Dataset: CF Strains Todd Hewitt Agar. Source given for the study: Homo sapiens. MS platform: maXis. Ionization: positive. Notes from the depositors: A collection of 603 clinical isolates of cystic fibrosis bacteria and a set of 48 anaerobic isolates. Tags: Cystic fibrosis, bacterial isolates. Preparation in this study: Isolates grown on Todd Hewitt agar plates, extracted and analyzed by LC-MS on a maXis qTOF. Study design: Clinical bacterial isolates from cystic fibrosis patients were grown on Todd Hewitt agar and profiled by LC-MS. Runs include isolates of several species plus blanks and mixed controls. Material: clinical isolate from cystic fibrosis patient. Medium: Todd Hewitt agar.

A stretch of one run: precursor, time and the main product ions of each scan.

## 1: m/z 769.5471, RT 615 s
M/Z RelativeIntensity
116.0789 32
195.0047 33
269.2830 33
301.1789 33
306.1783 34
316.1504 43
332.1543 57
334.1626 100
335.1682 39
350.1533 34
352.1734 89
353.1811 74
408.2426 54
421.2576 50
573.3477 32
605.4064 68
712.4786 44
714.4873 63

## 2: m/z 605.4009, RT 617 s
M/Z RelativeIntensity
118.1183 9
121.1033 9
135.0833 9
185.8971 8
195.9774 9
225.0735 20
276.1681 13
322.1629 9
421.2562 9
493.2740 32
493.4064 8
494.2825 13
495.2760 16
547.4020 8
551.3249 12
602.4407 13
603.4168 22
605.4016 100

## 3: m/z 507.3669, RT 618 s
M/Z RelativeIntensity
81.0698 10
176.0632 10
184.8905 8
184.9824 9
193.0555 9
282.2816 11
352.2954 9
393.2268 27
395.2427 40
396.2427 10
397.2678 11
458.2902 8
482.9866 8
483.1395 9
487.3302 8
504.2855 14
505.3453 22
507.3649 100

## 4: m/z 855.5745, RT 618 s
M/Z RelativeIntensity
175.0297 14
389.2534 13
415.2243 17
421.2695 15
422.3361 14
423.2579 14
433.2303 18
477.3224 24
516.3296 14
572.3969 17
688.4725 16
689.4843 16
690.4661 16
691.4399 30
692.4482 18
851.5461 19
853.5281 14
855.5739 100

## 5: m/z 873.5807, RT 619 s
M/Z RelativeIntensity
117.0881 8
229.1437 8
341.2311 8
346.1844 10
387.2324 9
400.7385 12
451.2433 9
461.3041 8
731.6029 9
756.6116 10
813.5600 24
813.6607 8
814.5962 14
815.5869 11
870.1069 8
870.5753 18
871.4944 8
873.5820 100

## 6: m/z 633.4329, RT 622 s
M/Z RelativeIntensity
87.0635 11
157.0840 14
223.0990 11
239.1751 14
241.0736 13
241.1015 12
282.0657 12
335.2165 13
342.2300 14
411.1959 18
506.3199 11
521.3164 26
522.3128 32
523.3228 47
585.5311 13
624.4523 12
631.4011 20
633.4335 100

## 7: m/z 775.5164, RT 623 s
M/Z RelativeIntensity
261.1722 22
270.9757 21
304.1638 26
317.2686 23
332.1457 33
334.1693 27
408.2462 21
415.2256 27
424.2455 22
657.4416 28
713.4888 22
714.4852 21
772.4950 70
772.5762 21
773.4999 44
773.5103 34
773.5313 31
775.5209 100

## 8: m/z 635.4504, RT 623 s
M/Z RelativeIntensity
103.0567 5
180.1394 5
226.9488 6
347.1757 5
363.1726 7
371.1521 9
409.1771 8
410.1995 8
414.2811 5
478.8400 5
493.4883 5
521.3059 22
522.3093 5
523.3226 16
524.3304 13
632.4562 6
633.4323 69
635.4493 100

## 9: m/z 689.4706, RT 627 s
M/Z RelativeIntensity
85.1027 11
238.1580 11
262.1375 10
308.1470 13
313.2668 13
335.2178 13
352.7941 12
402.1865 13
551.5026 100
552.5087 24
626.4437 16
627.4383 11
628.4571 17
629.4615 11
632.4493 22
686.4537 60
687.4595 25
689.4688 49

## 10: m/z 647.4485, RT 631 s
M/Z RelativeIntensity
89.0612 15
178.9034 13
219.1348 16
221.2350 22
240.9798 17
278.1694 21
306.8180 13
326.7929 17
371.1594 16
463.8724 16
479.2747 13
539.3889 16
552.5573 15
587.4321 13
639.3680 13
644.4796 15
645.4905 15
647.4479 100

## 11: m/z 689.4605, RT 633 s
M/Z RelativeIntensity
77.0385 9
81.0733 10
87.0468 9
229.1465 9
231.0523 9
235.1374 9
309.1378 16
328.1785 9
362.1426 10
405.1835 12
425.1102 9
549.4878 11
551.5054 37
552.5035 12
686.4534 16
687.4512 12
687.5000 12
689.4603 100

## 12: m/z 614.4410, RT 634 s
M/Z RelativeIntensity
99.1256 16
153.0564 17
157.1363 15
158.9657 16
175.0350 17
216.9164 15
295.0667 15
296.1810 22
300.3104 41
323.1494 15
437.2007 15
502.3182 22
566.5754 19
611.4734 15
611.9094 21
612.3914 17
612.8932 15
614.4412 100

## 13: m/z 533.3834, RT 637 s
M/Z RelativeIntensity
107.0851 12
120.0905 12
121.0706 15
220.1694 11
229.1634 11
233.1755 11
248.1774 11
266.1791 11
267.1999 11
277.1399 13
281.2964 23
282.2789 100
295.2271 12
378.2980 20
381.7982 12
388.2303 12
454.8453 11
533.3813 31

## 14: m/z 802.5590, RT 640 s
M/Z RelativeIntensity
161.0603 43
216.7524 55
280.0533 42
293.1698 55
299.1271 42
319.0067 42
379.2158 50
391.2839 60
401.7898 45
441.2670 44
719.5435 44
736.4919 62
741.5384 92
742.5453 49
745.5049 45
747.5130 45
800.5125 71
802.5565 100

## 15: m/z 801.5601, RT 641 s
M/Z RelativeIntensity
87.0445 13
118.0838 12
174.9454 13
237.1154 14
305.1488 13
311.1177 13
320.8694 13
328.8883 12
367.1801 12
429.1241 12
437.5286 13
441.2581 15
537.3327 12
679.5198 13
736.4865 14
737.4996 12
741.5365 18
801.5602 100

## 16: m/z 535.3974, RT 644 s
M/Z RelativeIntensity
92.8720 8
139.1077 10
281.2970 29
281.9822 10
282.2797 100
283.2825 47
300.3103 18
301.3171 20
309.3271 9
378.3068 17
421.2643 10
421.9188 9
423.2671 17
426.8001 9
465.3640 15
469.3298 17
533.3783 12
535.3946 32

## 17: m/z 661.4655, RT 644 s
M/Z RelativeIntensity
262.1446 21
278.1435 26
290.2089 20
336.2173 27
380.1985 33
429.2802 18
440.2356 42
455.3323 22
492.3263 32
510.5625 21
547.3179 28
548.3487 19
550.3629 29
550.4523 20
552.3494 99
553.3597 56
659.4598 49
661.4645 100

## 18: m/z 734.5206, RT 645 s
M/Z RelativeIntensity
118.9756 11
239.2370 12
318.1621 11
323.1064 13
366.2592 12
404.2342 15
506.3163 15
520.3482 11
562.3790 19
580.9425 13
591.5428 13
592.5358 12
612.0714 12
622.4877 11
673.4734 14
675.4845 11
729.7167 12
734.5199 100

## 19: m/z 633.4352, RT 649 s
M/Z RelativeIntensity
90.9778 4
107.9654 4
131.0388 4
144.1207 4
187.8651 4
224.9890 4
226.9518 7
336.9776 4
409.1878 12
444.9371 4
521.1856 4
521.3082 24
522.3137 11
523.3147 8
524.3187 4
565.2529 4
580.3920 6
633.4351 100

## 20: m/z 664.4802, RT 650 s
M/Z RelativeIntensity
161.0302 7
244.1356 7
278.1423 13
283.2596 8
324.1437 11
356.2095 7
380.2024 12
405.2923 6
440.2296 6
492.3288 11
510.4134 7
550.3748 28
551.3753 15
552.3542 14
553.3619 15
661.4748 9
662.4996 100
664.4814 76

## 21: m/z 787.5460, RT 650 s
M/Z RelativeIntensity
88.0477 8
177.1296 9
199.1380 10
216.9206 9
231.1070 8
261.1709 8
298.0315 9
418.2773 8
705.5388 11
706.5504 8
727.5324 12
728.5203 13
729.5186 10
766.0574 9
784.1995 9
785.5130 11
786.0186 28
787.5415 100

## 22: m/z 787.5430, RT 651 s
M/Z RelativeIntensity
109.0794 13
169.1207 15
204.1596 13
222.1560 14
226.9564 14
359.2168 15
447.9565 14
469.3398 13
555.7222 14
594.5083 13
633.4233 16
705.5403 26
720.4609 14
727.5258 27
763.8130 13
785.5182 26
786.0070 15
787.5453 100

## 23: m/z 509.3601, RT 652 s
M/Z RelativeIntensity
90.9816 10
176.0652 10
223.8269 8
239.1965 8
285.1088 22
355.0687 8
356.2027 8
371.1664 9
383.2359 8
397.2340 37
397.4254 10
398.2314 13
399.2426 8
415.8036 8
449.8005 9
469.3312 18
507.3726 8
509.3600 100

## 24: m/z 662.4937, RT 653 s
M/Z RelativeIntensity
107.9673 24
176.0380 22
176.0618 20
181.9474 20
204.9952 24
214.9584 23
237.1410 23
242.1540 19
442.3062 21
446.3331 20
455.0521 28
510.5622 27
533.3488 25
550.3720 36
551.3657 25
552.3584 34
553.3540 32
662.4954 100

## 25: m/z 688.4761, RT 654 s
M/Z RelativeIntensity
162.0554 15
205.1204 19
313.1765 21
313.2269 17
353.0263 16
371.2284 15
416.9881 19
464.2186 31
547.7966 15
551.5034 30
553.3884 15
554.4135 25
576.3522 39
577.3520 29
578.4234 15
685.4321 32
686.4477 22
688.4758 100

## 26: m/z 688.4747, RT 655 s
M/Z RelativeIntensity
151.1537 13
157.0713 11
166.0967 12
270.9889 11
313.1465 12
313.1815 24
365.1373 11
464.2332 11
479.9851 11
553.3907 27
554.4059 17
559.3923 11
576.3465 33
577.3561 20
621.4092 11
685.4989 12
686.4423 22
688.4756 100

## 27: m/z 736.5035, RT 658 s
M/Z RelativeIntensity
121.1011 13
164.0056 24
193.0853 27
195.1059 13
237.0905 14
239.0929 42
257.1023 28
391.2583 16
553.3896 15
577.5202 13
623.3757 26
673.4541 15
674.4691 22
675.4810 32
732.5197 15
733.4856 86
734.5134 95
736.5007 100

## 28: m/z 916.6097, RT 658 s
M/Z RelativeIntensity
175.0137 12
286.1840 15
298.0308 16
300.1176 14
302.0182 12
358.1699 16
362.9260 12
379.1881 12
380.1952 14
554.5177 16
816.0285 16
833.6356 23
853.6016 17
855.6006 24
856.5946 19
857.5988 14
914.6086 30
916.6108 100

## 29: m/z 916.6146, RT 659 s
M/Z RelativeIntensity
148.9671 15
194.1232 16
270.8289 19
352.8032 13
415.1726 13
451.9164 14
499.8690 15
548.8782 16
553.3911 13
554.3835 17
630.9481 14
839.7034 15
844.0236 16
868.5479 17
902.7169 14
912.5629 25
914.5892 40
916.6083 100

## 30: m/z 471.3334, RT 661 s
M/Z RelativeIntensity
121.1035 12
170.9587 8
172.1147 9
175.0270 12
176.0648 8
177.0685 9
189.0110 10
201.0669 10
203.0648 9
210.9646 8
242.8480 9
253.1280 8
265.0562 8
371.1680 8
402.1364 10
440.8535 9
467.2535 11
471.3311 100

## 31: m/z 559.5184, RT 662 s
M/Z RelativeIntensity
90.9796 7
158.9655 7
176.0674 13
177.0897 7
226.9539 7
257.9934 8
280.2661 8
284.8205 8
311.3166 7
315.1727 7
378.9794 7
449.2974 8
488.1599 8
515.3400 9
554.4808 9
557.4399 10
557.5020 8
559.5211 100

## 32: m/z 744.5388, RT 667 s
M/Z RelativeIntensity
195.0009 7
206.1413 4
228.0884 4
234.1751 4
262.1502 5
306.1364 6
307.2784 4
311.2323 4
387.2906 4
536.1906 4
577.5068 7
600.4928 5
633.4198 7
688.5195 8
740.5334 7
742.5259 15
742.8126 4
744.5393 100

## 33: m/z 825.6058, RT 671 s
M/Z RelativeIntensity
90.9796 35
175.0296 23
215.1485 21
283.1193 37
334.1683 100
352.1747 93
477.3255 26
506.3162 24
522.9656 23
524.3394 27
584.7866 36
593.3796 23
658.4319 28
762.5008 31
763.5306 22
768.5511 26
770.5524 24
823.5359 32

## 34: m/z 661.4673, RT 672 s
M/Z RelativeIntensity
90.9835 7
177.0895 8
231.1736 7
247.2267 7
334.2293 7
345.2939 10
390.8911 7
477.3217 9
478.3245 8
496.2935 7
510.5580 15
549.3394 13
551.3840 8
601.4407 10
603.4639 8
658.4999 16
659.5106 10
661.4683 100

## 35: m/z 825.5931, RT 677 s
M/Z RelativeIntensity
153.0558 9
175.0343 10
250.1356 9
302.1418 9
306.1704 13
328.1812 9
334.1592 12
335.1810 11
389.2094 19
390.2085 11
477.3232 10
484.9398 10
486.3539 10
487.3532 13
517.3555 9
653.4452 14
745.4515 9
825.5920 100

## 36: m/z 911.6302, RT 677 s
M/Z RelativeIntensity
175.1240 10
193.0465 13
305.9896 14
380.0277 13
387.2269 17
402.0792 11
415.2258 11
433.1846 11
433.2367 14
434.2361 10
442.1970 10
550.8618 14
562.4135 11
617.8665 10
691.4000 13
744.5385 19
909.5714 33
911.6307 100

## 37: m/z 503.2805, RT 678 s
M/Z RelativeIntensity
90.9754 12
140.0446 13
140.0822 12
176.0683 13
184.8900 13
221.1463 12
227.1253 13
231.1001 13
279.1583 16
326.7821 12
341.1962 15
399.2340 20
443.3142 18
457.2752 35
458.2657 15
458.3231 12
501.3691 23
503.2833 100

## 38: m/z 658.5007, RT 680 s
M/Z RelativeIntensity
171.0648 18
179.0788 15
207.0609 12
216.9197 17
225.0744 15
226.9503 27
291.2603 13
387.2466 14
417.2638 14
434.2497 24
477.3155 23
544.3666 13
546.3677 29
549.3422 14
601.4417 18
656.4832 100
656.5943 15
658.4986 77

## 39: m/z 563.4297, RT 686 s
M/Z RelativeIntensity
169.0847 13
252.7425 11
282.2798 14
283.2863 11
295.9997 10
309.3312 10
310.3083 17
327.3404 12
449.2833 14
451.3060 42
452.3073 13
470.9609 11
493.3897 15
515.3132 18
515.3619 12
561.3233 44
561.5238 10
563.4247 100

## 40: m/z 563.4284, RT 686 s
M/Z RelativeIntensity
90.9809 12
133.9859 9
158.9681 15
184.8893 12
226.9621 14
282.2873 9
299.3077 9
310.3113 13
311.3201 11
451.2974 19
452.3150 11
515.3219 10
560.5180 27
561.3269 25
561.3947 14
561.4044 17
561.5284 9
563.4290 100

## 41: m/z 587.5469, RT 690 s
M/Z RelativeIntensity
90.9769 11
136.1017 6
147.9396 6
158.9655 9
160.0547 6
176.0659 7
184.8857 13
216.9193 9
226.9509 7
227.1162 7
281.2079 7
401.9717 6
405.9456 8
431.3208 6
529.4257 6
531.4316 7
584.4916 7
587.5483 100

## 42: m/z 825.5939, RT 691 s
M/Z RelativeIntensity
103.0405 12
158.9627 11
226.9518 26
303.2109 19
317.2193 18
345.2173 81
388.2472 41
389.2084 43
389.2504 25
390.2129 16
407.2314 18
408.2236 11
477.3192 21
478.3252 15
575.4299 11
823.5242 17
823.6237 12
825.5961 100

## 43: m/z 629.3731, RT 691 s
M/Z RelativeIntensity
69.0891 7
90.9775 8
140.0682 7
158.9647 16
162.9931 7
174.0523 7
176.0697 9
358.9562 7
375.2534 7
392.1563 7
452.2960 8
475.3790 7
481.0085 9
562.9234 7
587.3456 7
587.4130 7
627.5274 7
629.3727 100

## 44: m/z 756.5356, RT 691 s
M/Z RelativeIntensity
87.0476 15
134.0215 13
174.0470 10
184.0771 12
188.9259 10
216.9226 20
226.9473 25
264.1244 11
268.8200 13
302.1353 11
480.2937 10
555.0088 11
577.4390 13
679.6172 11
697.5162 13
753.5687 15
754.5942 12
756.5394 100

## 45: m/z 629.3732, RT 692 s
M/Z RelativeIntensity
148.0344 6
161.0248 3
193.0830 3
216.9220 4
226.9476 9
232.9872 4
236.1230 4
255.1510 3
259.0097 4
269.9951 5
284.8103 4
317.2122 4
357.1605 4
401.0406 4
436.9883 4
457.2861 3
495.2744 4
629.3739 100

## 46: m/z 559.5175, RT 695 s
M/Z RelativeIntensity
90.9772 20
111.0357 14
174.9561 12
184.9852 13
222.9777 13
226.9537 19
285.8045 13
305.9003 12
319.9161 12
329.1050 14
337.1600 15
449.2855 22
457.2790 14
488.9334 13
515.3301 27
557.4343 30
557.4954 20
559.5183 100

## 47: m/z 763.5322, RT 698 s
M/Z RelativeIntensity
90.9795 12
95.0863 11
158.9650 10
176.1358 14
205.1263 13
226.9504 15
273.1825 11
287.1870 21
320.1454 13
324.8986 12
336.8162 11
345.1776 15
345.2227 13
352.9146 10
476.3074 10
589.4485 11
761.5158 27
763.5303 100

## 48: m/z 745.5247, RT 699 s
M/Z RelativeIntensity
95.0844 28
195.0030 69
207.1423 30
228.0842 29
264.1505 28
344.1896 28
389.2607 27
402.2753 35
554.3818 28
633.4061 47
682.5074 33
688.5156 33
689.5139 30
701.4211 47
737.1556 27
742.5255 45
743.5345 68
745.5253 100

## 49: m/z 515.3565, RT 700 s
M/Z RelativeIntensity
124.1193 13
196.0643 12
199.1354 10
213.1910 12
260.8339 13
381.7911 11
411.2655 12
446.2929 8
447.0281 13
448.3152 5
449.1616 12
469.3275 8
479.3507 10
513.3372 10
513.4118 9
515.3576 100

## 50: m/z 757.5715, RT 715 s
M/Z RelativeIntensity
87.0432 4
146.9792 4
173.1569 4
216.9238 5
233.1760 4
281.0454 4
299.0565 6
355.0711 6
360.0388 5
438.7856 4
515.3835 9
516.3945 5
635.2143 4
645.4449 10
646.4420 6
754.5481 4
754.9880 4
757.5695 100

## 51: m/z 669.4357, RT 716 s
M/Z RelativeIntensity
101.0964 13
176.0723 16
210.1159 13
226.9541 30
229.1420 13
298.9730 13
317.9734 13
464.8964 15
504.9246 15
511.5622 24
530.3899 14
553.8994 14
586.4372 17
629.0005 13
647.5373 16
666.6563 21
667.1902 14
669.4433 100

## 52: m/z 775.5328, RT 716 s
M/Z RelativeIntensity
118.0880 11
131.0338 15
138.8756 14
158.9677 11
175.0293 11
231.0972 11
237.0737 11
315.1227 14
337.0495 13
408.2740 12
417.9020 11
430.0918 11
432.2341 12
437.2037 12
580.9986 11
587.0952 13
669.4514 13
775.5347 100

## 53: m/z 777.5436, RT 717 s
M/Z RelativeIntensity
158.9647 12
174.0596 14
236.9994 13
264.2463 13
268.0927 23
285.0928 26
295.0923 12
300.9709 22
335.2224 13
372.2544 13
391.2584 42
392.2436 14
605.4581 18
665.4243 19
666.4539 13
735.5831 23
775.5331 100
777.5415 98

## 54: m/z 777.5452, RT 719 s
M/Z RelativeIntensity
218.9236 8
268.0964 8
285.0972 10
339.1470 9
504.9732 8
512.3934 9
519.9720 8
521.3985 14
591.4323 9
652.9855 9
664.3986 8
715.5176 10
717.5306 12
735.7566 8
774.5425 8
775.5258 45
775.7568 9
777.5480 100

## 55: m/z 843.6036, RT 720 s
M/Z RelativeIntensity
80.9495 10
100.0832 8
198.0890 9
203.1373 8
261.1757 9
308.2500 9
323.1689 8
362.9220 10
455.3008 8
505.3164 9
543.0594 13
575.8618 8
583.8656 9
651.9233 8
676.8608 8
777.5469 9
779.5419 9
843.5992 100

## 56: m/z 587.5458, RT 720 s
M/Z RelativeIntensity
90.9754 10
139.0274 14
158.9747 11
176.0729 13
255.0579 11
281.0672 11
282.2950 16
283.1842 12
286.0281 10
347.2521 13
386.0652 12
405.2696 15
460.3242 11
474.3060 28
478.3467 15
530.3732 13
585.5229 15
587.5473 100

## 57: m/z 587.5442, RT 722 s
M/Z RelativeIntensity
132.9861 19
135.1243 17
158.9619 20
191.1779 20
226.9530 17
227.9551 18
242.9302 19
283.1840 19
298.0225 18
310.8379 17
311.0377 17
398.2447 18
459.3231 31
546.9667 17
585.4369 27
585.5173 22
585.5556 18
587.5482 100

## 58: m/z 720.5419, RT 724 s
M/Z RelativeIntensity
229.1553 10
278.1380 13
324.1465 11
324.2253 8
353.1723 9
429.2927 9
436.2659 12
437.2761 10
496.2910 24
497.2812 15
548.4054 10
577.5197 14
607.3815 10
608.4158 44
609.4257 28
681.9415 9
718.4279 9
720.5402 100

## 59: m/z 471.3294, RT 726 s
M/Z RelativeIntensity
82.9454 13
132.9821 7
135.0024 9
151.1143 7
176.0664 10
176.8645 11
177.0682 7
184.8920 10
200.9511 7
221.1848 7
232.9959 9
237.1471 9
344.1337 11
425.2817 11
445.3299 10
465.7540 10
469.3587 10
471.3286 100

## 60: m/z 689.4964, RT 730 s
M/Z RelativeIntensity
146.1028 9
155.1781 10
218.9168 9
226.9520 20
242.2836 15
302.0140 9
373.1570 9
391.9353 10
483.0198 11
492.3089 10
506.3144 9
517.3690 10
534.3851 9
577.3678 15
632.5095 10
685.4225 17
687.5806 15
689.4920 100
